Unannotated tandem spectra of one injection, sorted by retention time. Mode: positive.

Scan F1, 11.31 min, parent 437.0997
117.100 [483]
122.094 [618]
135.005 [540]
150.028 [438]
154.066 [472]
180.039 [416]
184.894 [416]
185.045 [573]
186.893 [540]
195.130 [506]
242.286 [405]
253.875 [472]
262.718 [438]
302.181 [416]
304.131 [506]
309.107 [584]
371.163 [787]
375.278 [427]
379.182 [438]
394.895 [483]
399.193 [483]
406.222 [584]
434.201 [494]
434.285 [854]
434.325 [450]
435.213 [506]
435.295 [1000]
435.328 [640]

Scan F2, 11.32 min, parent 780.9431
148.066 [384]
149.045 [587]
150.057 [428]
226.957 [587]
249.176 [348]
283.047 [493]
285.006 [406]
287.014 [442]
291.198 [341]
300.072 [420]
341.017 [464]
345.175 [384]
356.065 [558]
358.138 [391]
359.030 [449]
360.027 [348]
371.097 [1000]
372.105 [877]
373.096 [449]
430.093 [464]
431.095 [899]
445.115 [776]
503.119 [370]
524.816 [377]
640.816 [449]
711.501 [341]
744.185 [515]
778.630 [544]

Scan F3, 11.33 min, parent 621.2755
121.064 [333]
171.119 [292]
211.058 [374]
226.955 [385]
235.133 [1000]
235.204 [302]
236.134 [364]
249.144 [272]
291.196 [456]
292.196 [549]
304.274 [420]
309.103 [277]
309.288 [272]
341.201 [359]
396.236 [282]
407.274 [502]
408.271 [359]
449.317 [297]
505.394 [287]
535.402 [282]
547.393 [641]
548.400 [492]
575.503 [277]
584.873 [338]
618.473 [292]
619.398 [492]
619.493 [308]
619.545 [292]

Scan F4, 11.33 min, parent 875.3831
129.988 [111]
155.115 [143]
158.963 [133]
226.953 [318]
265.967 [119]
303.232 [111]
362.930 [268]
409.362 [113]
455.308 [105]
465.156 [103]
470.105 [107]
494.571 [185]
523.324 [343]
533.256 [300]
534.261 [236]
547.482 [103]
592.268 [337]
593.275 [1000]
593.400 [413]
594.277 [345]
599.434 [117]
673.895 [111]
871.573 [889]
871.810 [129]
872.572 [889]
872.665 [99]
873.581 [484]
873.667 [147]

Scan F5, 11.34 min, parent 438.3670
126.133 [754]
149.026 [548]
212.869 [479]
232.984 [699]
341.171 [1000]
367.283 [507]
371.172 [904]
396.232 [534]
397.336 [329]
419.202 [575]
433.897 [657]
435.286 [507]
436.284 [493]
436.409 [521]

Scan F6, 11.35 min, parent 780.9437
122.100 [418]
153.094 [411]
183.060 [355]
207.033 [376]
226.954 [1000]
247.206 [461]
255.214 [369]
281.053 [433]
284.059 [362]
286.023 [369]
341.031 [369]
342.023 [553]
355.074 [588]
356.065 [822]
361.027 [426]
371.100 [582]
372.099 [461]
373.099 [660]
446.135 [433]
448.151 [482]
495.562 [610]
527.298 [553]
581.273 [397]
582.815 [426]
606.685 [404]
711.569 [397]
777.536 [638]
778.561 [496]

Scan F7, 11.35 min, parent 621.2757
140.033 [151]
198.052 [189]
211.061 [321]
212.061 [145]
225.072 [318]
253.104 [200]
264.271 [148]
267.129 [137]
351.219 [216]
391.274 [181]
407.277 [929]
408.276 [208]
420.889 [197]
449.158 [145]
449.320 [184]
456.858 [145]
519.533 [162]
547.398 [1000]
549.399 [140]
588.463 [143]
603.459 [249]
618.576 [192]
619.370 [178]
619.406 [255]
619.420 [277]
619.439 [249]
619.545 [208]
619.620 [200]

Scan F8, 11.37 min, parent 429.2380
123.085 [56]
137.097 [90]
158.021 [50]
158.964 [53]
163.113 [135]
164.115 [60]
165.092 [567]
166.097 [57]
175.112 [57]
177.094 [88]
179.106 [53]
191.105 [113]
205.122 [88]
219.137 [119]
220.142 [50]
226.953 [1000]
303.235 [60]
331.260 [59]
332.265 [74]
345.284 [60]
360.306 [51]
362.925 [58]
367.225 [63]
401.352 [60]
411.364 [88]
416.263 [51]
427.242 [95]
427.273 [94]

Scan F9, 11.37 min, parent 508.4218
125.058 [338]
153.161 [291]
216.139 [304]
226.948 [304]
231.087 [419]
242.288 [277]
256.265 [486]
256.296 [324]
275.202 [277]
322.865 [338]
371.157 [459]
381.190 [399]
381.307 [317]
413.213 [358]
431.356 [345]
437.234 [459]
438.244 [311]
439.811 [331]
441.298 [1000]
442.299 [338]
469.327 [899]
469.365 [655]
470.428 [345]
471.102 [581]
505.350 [433]
505.429 [676]
505.534 [338]
506.564 [743]

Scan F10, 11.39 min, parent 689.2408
84.905 [59]
133.987 [77]
150.137 [75]
211.062 [120]
226.950 [84]
240.088 [110]
313.185 [69]
335.257 [171]
407.271 [74]
408.268 [64]
411.322 [73]
449.324 [58]
467.321 [63]
503.329 [65]
507.379 [69]
603.467 [162]
621.471 [1000]
622.397 [58]
622.473 [303]
641.421 [58]
643.302 [59]
643.447 [239]
644.444 [126]
645.482 [76]
685.448 [87]
686.939 [69]
687.456 [114]
687.537 [88]

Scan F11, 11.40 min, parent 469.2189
116.049 [415]
133.987 [432]
158.965 [468]
172.116 [775]
197.975 [369]
207.094 [351]
224.918 [397]
226.952 [369]
229.149 [360]
265.966 [802]
268.966 [405]
315.160 [397]
315.192 [387]
325.237 [351]
329.251 [342]
347.196 [415]
353.175 [487]
405.111 [360]
427.290 [739]
432.262 [432]
465.787 [387]
466.256 [360]
466.317 [468]
466.539 [631]
466.832 [369]
467.272 [487]
467.376 [1000]
467.535 [640]

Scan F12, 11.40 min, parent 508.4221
97.024 [409]
200.103 [391]
201.104 [382]
233.258 [364]
245.081 [409]
245.115 [364]
256.246 [400]
265.970 [391]
270.319 [981]
304.964 [445]
340.349 [454]
355.173 [373]
371.168 [382]
371.202 [427]
375.906 [373]
396.731 [364]
430.906 [400]
437.227 [500]
439.240 [382]
469.326 [846]
469.361 [1000]
470.370 [600]
471.112 [382]
505.184 [364]
505.275 [418]
505.339 [436]
505.517 [682]
506.394 [382]

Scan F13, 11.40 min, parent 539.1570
122.116 [63]
127.150 [72]
135.000 [59]
188.106 [71]
199.172 [58]
200.960 [78]
256.220 [58]
282.309 [59]
284.299 [241]
285.304 [110]
336.922 [59]
341.388 [76]
344.332 [63]
385.277 [68]
439.240 [58]
451.160 [63]
460.943 [64]
469.366 [91]
470.367 [74]
484.355 [59]
492.539 [60]
503.262 [67]
508.818 [72]
521.595 [58]
536.576 [1000]
537.291 [62]
537.346 [202]
537.580 [502]

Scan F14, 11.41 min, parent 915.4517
150.127 [104]
151.121 [80]
158.970 [144]
191.155 [80]
212.173 [69]
226.956 [73]
277.161 [72]
362.925 [84]
383.405 [72]
395.424 [74]
427.246 [63]
468.385 [69]
469.328 [150]
469.367 [397]
470.365 [223]
494.569 [1000]
495.570 [654]
496.578 [89]
503.240 [80]
522.603 [184]
625.311 [66]
628.240 [90]
675.503 [63]
744.417 [63]
777.816 [73]
849.646 [88]
912.655 [92]
913.656 [66]

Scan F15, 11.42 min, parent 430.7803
129.990 [61]
133.087 [40]
133.108 [51]
135.082 [55]
149.027 [50]
158.963 [333]
165.092 [100]
184.890 [43]
187.110 [41]
191.104 [44]
201.826 [43]
205.122 [69]
206.049 [45]
219.138 [72]
226.953 [1000]
227.958 [83]
294.937 [80]
303.232 [73]
309.291 [45]
311.288 [48]
320.862 [50]
353.210 [46]
362.921 [44]
366.981 [41]
398.238 [49]
415.254 [115]
429.153 [54]
429.179 [78]

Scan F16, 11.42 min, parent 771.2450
122.100 [393]
158.968 [207]
197.082 [202]
226.951 [1000]
227.057 [207]
233.151 [190]
251.126 [202]
265.984 [194]
284.815 [223]
298.988 [198]
362.925 [283]
367.224 [211]
430.908 [660]
494.562 [215]
498.278 [190]
498.902 [996]
499.901 [279]
504.302 [211]
515.436 [190]
515.924 [219]
545.332 [259]
545.411 [194]
546.345 [194]
566.888 [405]
634.875 [190]
767.732 [194]
768.737 [202]
769.499 [231]

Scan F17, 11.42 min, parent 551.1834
105.076 [392]
122.098 [322]
135.046 [350]
155.067 [336]
158.965 [294]
170.965 [364]
254.284 [699]
265.975 [294]
268.297 [308]
282.320 [671]
284.288 [329]
298.202 [329]
298.349 [371]
303.144 [336]
348.283 [371]
456.824 [357]
467.243 [336]
480.263 [301]
481.263 [1000]
482.255 [308]
483.271 [329]
489.447 [322]
492.562 [301]
505.232 [364]
521.571 [322]
548.527 [350]
549.303 [357]
549.394 [580]

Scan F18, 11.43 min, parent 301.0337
183.103 [587]
184.885 [547]
212.236 [533]
214.046 [520]
226.209 [560]
248.168 [507]
263.146 [560]
282.238 [533]
283.175 [480]
285.228 [520]
298.218 [507]
299.112 [987]
299.148 [373]
299.226 [1000]

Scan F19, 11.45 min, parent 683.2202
158.962 [494]
187.082 [528]
219.100 [584]
271.202 [584]
278.286 [696]
283.265 [460]
303.134 [753]
320.872 [539]
379.931 [528]
389.269 [506]
430.233 [831]
445.239 [472]
446.382 [551]
447.884 [584]
460.129 [539]
469.335 [517]
469.386 [618]
485.316 [494]
495.562 [741]
496.209 [561]
550.958 [494]
613.325 [787]
614.333 [517]
617.272 [472]
618.622 [640]
621.457 [1000]
663.454 [899]
680.538 [472]

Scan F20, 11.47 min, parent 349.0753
133.105 [484]
142.094 [516]
142.127 [379]
278.108 [484]
280.132 [537]
285.813 [642]
310.058 [368]
347.168 [610]
347.267 [1000]
347.321 [400]

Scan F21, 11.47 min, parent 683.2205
135.022 [454]
151.150 [444]
174.154 [472]
217.108 [583]
226.961 [629]
230.116 [555]
261.914 [491]
278.294 [481]
290.288 [481]
297.160 [500]
311.925 [481]
319.235 [416]
391.192 [426]
402.218 [435]
435.319 [444]
496.276 [481]
538.350 [463]
551.342 [491]
579.398 [509]
597.314 [426]
598.351 [491]
613.341 [592]
617.149 [740]
630.289 [463]
655.445 [444]
679.478 [620]
680.490 [1000]
681.248 [435]

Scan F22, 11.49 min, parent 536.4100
146.998 [430]
158.154 [480]
159.968 [410]
197.984 [480]
207.142 [490]
212.141 [430]
226.952 [440]
254.285 [690]
265.961 [1000]
284.208 [460]
284.301 [640]
327.246 [450]
377.188 [640]
409.162 [440]
436.500 [440]
439.754 [470]
453.789 [430]
468.247 [420]
469.336 [750]
489.320 [450]
492.553 [740]
532.854 [430]
533.369 [560]
533.406 [490]
533.856 [460]
534.348 [640]
534.424 [590]
534.566 [520]

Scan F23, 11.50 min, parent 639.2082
87.862 [329]
110.037 [414]
211.168 [309]
226.955 [414]
227.171 [309]
244.144 [349]
250.250 [526]
264.270 [520]
269.263 [375]
273.157 [421]
278.285 [480]
283.271 [513]
284.262 [329]
311.290 [316]
327.160 [329]
347.167 [303]
499.911 [309]
551.344 [309]
556.411 [303]
559.575 [335]
569.310 [388]
598.480 [349]
606.402 [500]
618.620 [1000]
619.618 [408]
637.396 [342]
637.443 [697]
637.513 [599]

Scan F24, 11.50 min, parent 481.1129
137.049 [333]
173.020 [224]
184.891 [299]
193.133 [310]
196.109 [328]
225.050 [270]
226.949 [207]
242.279 [236]
247.204 [213]
257.266 [276]
282.329 [230]
312.094 [218]
315.083 [213]
356.213 [218]
372.968 [207]
393.204 [236]
400.231 [362]
437.253 [218]
439.286 [224]
441.301 [1000]
442.299 [442]
443.320 [276]
446.279 [207]
455.287 [253]
461.430 [310]
477.860 [230]
478.240 [224]
479.238 [362]

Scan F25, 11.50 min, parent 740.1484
122.105 [98]
133.104 [112]
158.960 [115]
175.956 [102]
226.222 [100]
226.953 [219]
265.968 [173]
363.218 [158]
402.228 [102]
430.911 [152]
434.379 [112]
469.928 [104]
472.226 [102]
513.249 [102]
519.362 [98]
537.912 [156]
559.268 [796]
560.281 [261]
561.283 [148]
587.276 [140]
605.907 [127]
619.292 [1000]
620.295 [302]
621.296 [135]
673.638 [127]
706.981 [98]
737.493 [238]
738.497 [98]

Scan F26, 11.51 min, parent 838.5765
109.104 [112]
111.117 [100]
137.138 [100]
158.970 [106]
207.039 [98]
226.954 [1000]
227.147 [94]
227.958 [94]
337.138 [102]
355.067 [204]
362.930 [215]
422.798 [104]
463.291 [96]
464.328 [102]
494.564 [148]
495.339 [98]
498.896 [133]
513.339 [100]
522.594 [117]
526.260 [102]
527.315 [98]
566.891 [256]
585.454 [142]
702.866 [215]
706.636 [94]
768.636 [106]
771.490 [156]
833.580 [108]

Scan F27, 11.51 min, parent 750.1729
107.078 [57]
129.991 [50]
163.150 [50]
226.952 [87]
229.050 [49]
270.071 [41]
320.237 [43]
336.950 [48]
361.184 [46]
495.571 [65]
549.337 [43]
579.463 [42]
623.317 [57]
639.402 [58]
683.437 [100]
683.493 [43]
693.352 [137]
694.351 [48]
695.345 [67]
709.381 [1000]
710.385 [454]
711.381 [342]
712.384 [327]
712.819 [56]
746.422 [43]
746.594 [54]
746.849 [266]
747.849 [165]

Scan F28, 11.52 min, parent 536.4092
131.931 [451]
157.002 [480]
197.983 [490]
226.952 [912]
265.972 [872]
281.290 [529]
283.319 [461]
284.295 [1000]
298.287 [500]
319.805 [529]
340.366 [549]
351.742 [490]
387.169 [529]
398.433 [471]
401.920 [451]
429.201 [461]
448.779 [471]
451.223 [500]
455.300 [706]
466.001 [471]
492.450 [490]
522.490 [471]
529.345 [471]
533.367 [637]
533.428 [618]
534.326 [735]
534.458 [539]
534.585 [872]

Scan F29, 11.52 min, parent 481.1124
127.161 [361]
204.126 [247]
240.269 [260]
258.186 [260]
290.153 [278]
291.120 [234]
298.187 [260]
298.318 [278]
301.146 [240]
325.143 [247]
331.171 [285]
333.721 [253]
343.225 [291]
343.989 [234]
397.210 [260]
398.195 [234]
408.405 [260]
422.311 [234]
431.331 [260]
433.255 [253]
439.419 [253]
441.031 [278]
441.244 [317]
441.294 [1000]
442.302 [253]
442.337 [260]
478.233 [234]
478.499 [234]

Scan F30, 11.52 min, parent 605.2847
158.961 [441]
197.972 [419]
205.079 [360]
215.128 [316]
226.954 [323]
242.257 [456]
266.978 [382]
285.024 [353]
310.304 [331]
322.311 [331]
336.934 [368]
353.188 [316]
400.987 [492]
401.950 [375]
419.282 [316]
437.230 [360]
461.239 [360]
466.083 [323]
469.926 [323]
501.290 [353]
501.437 [353]
502.429 [316]
505.381 [566]
562.388 [316]
574.371 [331]
578.365 [338]
603.391 [492]
603.472 [1000]

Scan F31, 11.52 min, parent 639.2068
122.099 [345]
150.129 [262]
199.096 [339]
211.122 [262]
221.135 [327]
226.953 [411]
239.262 [303]
243.171 [327]
245.112 [310]
264.276 [458]
269.264 [280]
278.282 [417]
279.290 [589]
301.205 [303]
311.304 [381]
312.295 [298]
362.926 [298]
374.314 [292]
379.281 [256]
422.172 [315]
569.316 [762]
571.320 [435]
596.159 [262]
618.618 [905]
619.624 [899]
636.449 [482]
637.383 [298]
637.498 [1000]

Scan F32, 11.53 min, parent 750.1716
149.136 [37]
173.078 [44]
209.137 [46]
212.118 [42]
226.955 [60]
364.215 [43]
448.943 [42]
476.968 [38]
494.561 [43]
684.434 [40]
693.344 [46]
694.344 [38]
695.349 [65]
709.256 [38]
709.378 [1000]
710.382 [455]
711.379 [660]
711.457 [57]
712.385 [200]
713.401 [66]
745.980 [45]
746.538 [64]
746.582 [85]
746.846 [110]
747.563 [79]
747.620 [42]
747.843 [174]
748.575 [46]

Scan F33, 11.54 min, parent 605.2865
133.085 [85]
136.114 [91]
158.966 [93]
173.079 [82]
179.102 [77]
223.136 [78]
226.950 [137]
247.096 [96]
266.975 [91]
281.055 [96]
283.161 [80]
284.291 [78]
286.257 [85]
337.011 [77]
362.928 [117]
416.255 [77]
421.152 [83]
427.400 [86]
430.912 [77]
469.923 [117]
537.155 [98]
541.809 [88]
546.469 [88]
563.306 [78]
573.356 [96]
601.510 [100]
603.293 [100]
603.457 [1000]

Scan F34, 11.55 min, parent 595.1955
120.986 [443]
166.085 [453]
209.113 [434]
226.949 [585]
238.136 [434]
252.878 [519]
270.282 [462]
280.902 [396]
320.857 [406]
331.173 [396]
362.920 [396]
430.904 [811]
465.536 [500]
506.246 [406]
509.267 [424]
525.287 [1000]
535.578 [481]
539.611 [387]
553.371 [406]
554.435 [387]
554.482 [434]
563.476 [415]
591.405 [415]
591.618 [642]
593.313 [717]
593.373 [906]
593.473 [387]
593.624 [443]

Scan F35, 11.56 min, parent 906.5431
158.967 [125]
226.951 [1000]
333.360 [113]
362.923 [271]
368.159 [104]
430.914 [172]
447.358 [99]
494.570 [321]
495.565 [95]
518.234 [124]
557.357 [127]
568.063 [106]
605.271 [113]
619.287 [177]
620.290 [134]
632.262 [136]
634.877 [220]
655.306 [115]
675.430 [104]
702.854 [147]
770.842 [267]
803.393 [97]
902.546 [181]
902.597 [104]
903.562 [233]
903.631 [133]
904.101 [102]
904.575 [321]

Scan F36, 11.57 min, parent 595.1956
150.139 [274]
158.965 [229]
184.887 [229]
209.151 [263]
226.953 [498]
256.270 [313]
265.958 [302]
268.969 [268]
272.155 [302]
303.238 [313]
324.347 [251]
331.174 [235]
337.220 [324]
362.926 [240]
456.303 [257]
456.836 [240]
462.108 [274]
464.513 [514]
509.341 [240]
510.271 [386]
511.544 [246]
525.286 [1000]
534.617 [229]
538.595 [397]
551.109 [380]
592.355 [279]
593.358 [441]
593.433 [307]

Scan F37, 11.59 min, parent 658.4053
115.052 [560]
122.099 [667]
181.122 [627]
213.075 [614]
225.118 [827]
226.952 [547]
235.140 [653]
243.119 [560]
277.180 [600]
284.983 [693]
298.125 [600]
317.244 [533]
340.341 [587]
351.148 [533]
358.213 [614]
406.352 [653]
447.296 [600]
463.303 [547]
505.791 [560]
551.343 [640]
569.417 [720]
573.241 [560]
591.857 [573]
597.525 [733]
616.488 [547]
641.677 [614]
655.396 [1000]
655.481 [573]

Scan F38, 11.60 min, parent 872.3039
174.996 [340]
226.951 [900]
265.959 [383]
302.221 [369]
303.242 [347]
340.299 [418]
362.923 [582]
418.956 [355]
430.914 [482]
455.316 [525]
470.328 [447]
495.541 [404]
496.317 [376]
537.906 [418]
566.886 [340]
577.346 [383]
592.273 [376]
593.271 [1000]
593.443 [369]
710.386 [340]
741.917 [347]
767.608 [383]
831.277 [716]
832.271 [390]
868.705 [340]
869.638 [355]
869.654 [461]
869.727 [475]

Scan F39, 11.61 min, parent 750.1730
226.953 [34]
609.050 [10]
683.422 [12]
693.350 [27]
694.352 [14]
695.349 [17]
709.382 [1000]
709.537 [13]
710.384 [495]
711.380 [582]
712.382 [197]
713.383 [45]
746.566 [12]
746.845 [19]
747.854 [27]

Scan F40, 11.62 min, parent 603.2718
124.078 [376]
133.092 [292]
158.965 [376]
179.145 [320]
191.105 [264]
265.964 [668]
291.194 [253]
293.211 [365]
306.191 [292]
313.272 [500]
360.752 [247]
362.932 [567]
382.446 [264]
385.206 [275]
421.152 [270]
428.965 [298]
430.911 [449]
446.320 [247]
469.336 [253]
487.411 [247]
506.385 [399]
534.424 [281]
537.901 [253]
558.568 [309]
584.468 [247]
599.496 [281]
600.341 [264]
601.451 [1000]

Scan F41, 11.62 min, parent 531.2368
100.933 [246]
116.107 [281]
173.074 [327]
184.901 [307]
191.106 [1000]
192.107 [568]
193.116 [236]
226.953 [648]
228.956 [271]
232.165 [246]
253.105 [754]
256.960 [271]
268.305 [281]
271.143 [241]
352.376 [231]
359.275 [261]
398.361 [362]
399.373 [362]
463.303 [281]
471.304 [231]
491.331 [236]
496.321 [266]
527.935 [246]
528.420 [317]
528.549 [297]
528.818 [231]
529.316 [563]
529.425 [317]

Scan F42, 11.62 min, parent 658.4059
122.096 [486]
129.988 [343]
130.160 [629]
173.119 [343]
180.156 [379]
183.125 [372]
214.151 [329]
231.210 [322]
237.189 [279]
252.876 [322]
297.270 [286]
320.880 [314]
323.151 [279]
333.118 [393]
402.930 [286]
420.285 [300]
429.253 [286]
430.913 [329]
447.308 [1000]
455.336 [343]
469.918 [357]
486.361 [279]
503.399 [293]
549.503 [286]
593.470 [450]
654.530 [336]
655.366 [886]
656.462 [486]

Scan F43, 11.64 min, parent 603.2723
127.037 [81]
129.986 [143]
137.130 [74]
147.119 [81]
151.150 [82]
158.966 [86]
209.120 [98]
226.950 [192]
228.965 [125]
231.086 [81]
265.960 [180]
270.236 [81]
291.196 [143]
293.999 [88]
343.309 [76]
347.226 [89]
353.228 [86]
401.937 [124]
419.257 [79]
455.264 [88]
461.993 [82]
475.319 [98]
505.397 [86]
540.486 [76]
552.329 [76]
600.337 [98]
601.347 [115]
601.445 [1000]

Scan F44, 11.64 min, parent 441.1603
204.086 [420]
262.127 [360]
266.965 [400]
302.958 [390]
304.692 [420]
306.184 [400]
309.147 [540]
315.152 [460]
315.845 [520]
319.733 [450]
332.109 [390]
357.147 [670]
367.121 [450]
371.167 [1000]
376.267 [370]
383.185 [370]
395.142 [400]
395.273 [420]
397.309 [360]
399.244 [900]
401.286 [410]
438.238 [991]
438.463 [660]
438.506 [680]
439.193 [430]
439.242 [900]
439.473 [490]
439.508 [440]

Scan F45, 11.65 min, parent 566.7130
98.990 [125]
129.988 [217]
141.064 [165]
158.965 [352]
170.095 [119]
173.079 [133]
176.124 [125]
226.952 [1000]
227.954 [173]
261.139 [133]
283.326 [122]
294.936 [225]
310.303 [133]
362.925 [496]
362.978 [146]
428.244 [146]
430.914 [344]
490.310 [135]
511.297 [130]
520.286 [154]
520.588 [176]
522.558 [306]
526.929 [122]
535.322 [127]
563.317 [117]
564.307 [190]
564.404 [176]
564.600 [184]

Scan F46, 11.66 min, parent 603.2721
122.096 [37]
155.112 [39]
156.112 [34]
158.965 [75]
173.075 [45]
187.001 [33]
203.157 [34]
226.952 [104]
235.139 [35]
260.958 [33]
279.227 [39]
291.193 [86]
307.198 [35]
314.250 [35]
347.189 [39]
347.224 [54]
352.230 [37]
353.819 [39]
401.934 [74]
421.153 [59]
430.913 [44]
469.921 [39]
547.456 [37]
559.570 [56]
600.309 [35]
601.369 [55]
601.443 [1000]
601.533 [43]

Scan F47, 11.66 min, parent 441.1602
122.098 [412]
173.084 [480]
187.061 [412]
225.153 [382]
228.233 [520]
234.993 [480]
245.108 [500]
270.282 [431]
283.021 [431]
299.159 [549]
339.287 [412]
371.168 [255]
373.089 [451]
438.235 [265]
438.273 [274]
438.459 [912]
438.500 [1000]
439.247 [392]
439.301 [363]
439.341 [235]
439.462 [314]
439.498 [971]

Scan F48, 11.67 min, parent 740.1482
138.031 [62]
152.157 [65]
193.047 [60]
242.182 [69]
255.089 [61]
265.958 [77]
273.149 [62]
284.170 [62]
321.231 [78]
349.194 [78]
464.240 [62]
469.671 [64]
473.226 [106]
537.901 [69]
557.121 [70]
559.270 [730]
560.274 [495]
577.139 [70]
587.264 [83]
588.275 [129]
589.276 [96]
619.292 [1000]
620.294 [437]
621.293 [130]
672.622 [62]
737.498 [128]
737.589 [66]
738.587 [75]

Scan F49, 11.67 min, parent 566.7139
137.095 [123]
158.966 [635]
226.953 [1000]
266.305 [136]
282.316 [253]
294.941 [223]
295.194 [142]
296.950 [150]
297.091 [145]
311.162 [142]
311.246 [125]
320.170 [176]
362.927 [518]
430.913 [203]
431.926 [125]
478.528 [131]
482.274 [134]
492.559 [136]
504.363 [131]
519.466 [150]
522.562 [390]
523.580 [187]
527.390 [170]
536.615 [139]
548.607 [131]
554.092 [125]
563.375 [159]
564.604 [240]

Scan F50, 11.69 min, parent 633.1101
149.099 [77]
158.965 [185]
197.977 [119]
226.952 [835]
250.257 [212]
265.978 [73]
291.190 [77]
294.941 [155]
335.259 [102]
362.925 [1000]
401.966 [95]
430.915 [820]
431.922 [118]
467.177 [73]
478.358 [83]
498.901 [156]
502.831 [77]
529.329 [73]
566.888 [140]
569.298 [111]
600.610 [98]
610.065 [73]
618.615 [448]
619.622 [162]
629.472 [116]
631.280 [73]
631.422 [133]
631.469 [174]

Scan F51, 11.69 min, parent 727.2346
129.983 [292]
211.213 [298]
226.950 [702]
245.107 [329]
265.961 [447]
331.184 [311]
351.170 [323]
366.256 [317]
386.002 [298]
423.115 [311]
453.341 [385]
454.796 [410]
459.386 [391]
494.571 [466]
524.820 [354]
652.558 [348]
657.378 [404]
658.614 [553]
659.608 [559]
667.671 [311]
685.431 [782]
686.443 [1000]
701.717 [298]
723.507 [360]
723.646 [342]
724.521 [578]
725.385 [441]
725.451 [702]

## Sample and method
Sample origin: Cyanobacteria
Mass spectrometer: maXis
Preparation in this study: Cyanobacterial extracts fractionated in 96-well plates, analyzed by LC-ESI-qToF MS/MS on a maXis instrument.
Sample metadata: method: LC-ESI-qToF MS/MS, maXis
Project: Cyanobacteria
